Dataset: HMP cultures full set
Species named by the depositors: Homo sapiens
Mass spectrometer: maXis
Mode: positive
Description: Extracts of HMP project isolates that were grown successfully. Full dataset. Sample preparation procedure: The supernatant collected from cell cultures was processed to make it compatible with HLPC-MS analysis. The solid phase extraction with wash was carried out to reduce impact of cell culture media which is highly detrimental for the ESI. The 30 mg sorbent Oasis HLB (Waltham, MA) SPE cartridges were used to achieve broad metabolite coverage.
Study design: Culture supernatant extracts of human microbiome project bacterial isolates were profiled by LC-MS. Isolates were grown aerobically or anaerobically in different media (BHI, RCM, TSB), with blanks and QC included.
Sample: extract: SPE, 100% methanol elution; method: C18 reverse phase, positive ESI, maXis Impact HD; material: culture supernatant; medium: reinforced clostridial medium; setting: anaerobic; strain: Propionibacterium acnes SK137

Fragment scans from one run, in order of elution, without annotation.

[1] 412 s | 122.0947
79.052:8 | 98.006:14 | 103.939:7 | 105.068:100 | 106.989:11
122.094:37

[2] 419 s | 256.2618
76.927:5 | 80.948:6 | 135.073:6 | 154.150:6 | 168.147:4
171.969:5 | 216.929:5 | 220.879:6 | 222.190:9 | 230.872:5
233.898:18 | 235.882:5 | 237.160:5 | 256.260:100

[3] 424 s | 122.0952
98.949:6 | 104.053:5 | 105.069:100 | 106.073:9

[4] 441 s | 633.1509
80.053:3 | 82.946:3 | 114.959:3 | 190.995:3 | 225.049:4
282.049:4 | 299.058:5 | 300.071:3 | 351.962:3 | 357.065:4
371.099:5 | 373.118:4 | 429.285:3 | 633.148:100

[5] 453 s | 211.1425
86.094:31 | 95.020:7 | 98.051:9 | 122.028:7 | 127.076:8
134.103:8 | 138.122:5 | 143.067:5 | 155.151:11 | 168.174:6
175.147:7 | 184.915:6 | 192.128:10 | 211.146:100

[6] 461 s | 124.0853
106.075:5 | 115.959:4 | 116.973:5 | 124.085:100

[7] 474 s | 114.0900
74.937:9 | 81.997:19 | 84.081:7 | 85.992:10 | 99.004:8
108.008:5 | 114.090:100

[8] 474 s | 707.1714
223.060:4 | 224.056:8 | 225.048:7 | 266.999:4 | 300.056:4
301.087:4 | 359.062:4 | 371.101:4 | 372.108:4 | 373.100:6
431.083:5 | 563.511:5 | 693.055:3 | 707.168:100

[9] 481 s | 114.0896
81.994:9 | 86.086:6 | 89.997:5 | 90.946:8 | 100.005:17
114.090:100

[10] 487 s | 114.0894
90.000:15 | 91.000:7 | 98.991:9 | 108.004:9 | 112.082:8
114.091:100

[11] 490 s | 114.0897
74.923:3 | 92.946:7 | 93.954:5 | 99.005:12 | 114.090:100

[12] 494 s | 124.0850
106.077:10 | 115.962:7 | 124.086:100

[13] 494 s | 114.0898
90.001:9 | 97.064:8 | 100.005:5 | 114.090:100

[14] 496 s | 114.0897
90.000:10 | 92.944:6 | 96.079:11 | 101.010:8 | 111.012:6
112.014:7 | 114.091:100

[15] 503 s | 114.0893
90.001:15 | 90.998:6 | 100.005:10 | 114.089:100

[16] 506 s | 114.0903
74.935:6 | 97.059:8 | 99.005:18 | 114.089:100

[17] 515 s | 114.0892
79.015:7 | 96.078:5 | 109.009:4 | 111.014:8 | 114.091:100

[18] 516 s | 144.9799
98.059:11 | 118.056:9 | 121.966:100 | 123.962:10 | 131.963:37
144.979:5

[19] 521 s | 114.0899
74.934:5 | 80.996:7 | 90.010:11 | 92.947:21 | 93.957:9
102.951:5 | 114.089:100

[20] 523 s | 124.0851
83.057:8 | 124.085:100

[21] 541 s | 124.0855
106.066:3 | 124.084:100

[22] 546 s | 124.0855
106.072:6 | 107.077:3 | 124.086:100

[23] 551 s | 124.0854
83.058:4 | 124.086:100

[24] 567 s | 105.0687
77.036:8 | 79.044:7 | 103.053:14 | 105.068:100

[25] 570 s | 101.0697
83.085:10 | 101.071:100

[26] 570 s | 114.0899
80.995:11 | 96.080:8 | 108.996:7 | 114.090:100

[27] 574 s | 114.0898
89.997:7 | 90.999:8 | 91.967:6 | 111.013:11 | 114.089:100

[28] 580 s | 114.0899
102.508:10 | 109.012:11 | 110.512:18 | 114.091:100

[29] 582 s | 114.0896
80.995:12 | 114.090:100

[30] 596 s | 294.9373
90.976:59 | 106.965:6 | 117.068:8 | 120.084:8 | 124.082:7
139.148:10 | 144.083:10 | 158.964:100 | 165.153:14 | 226.947:32
233.132:7 | 235.240:9 | 254.287:9 | 293.234:10
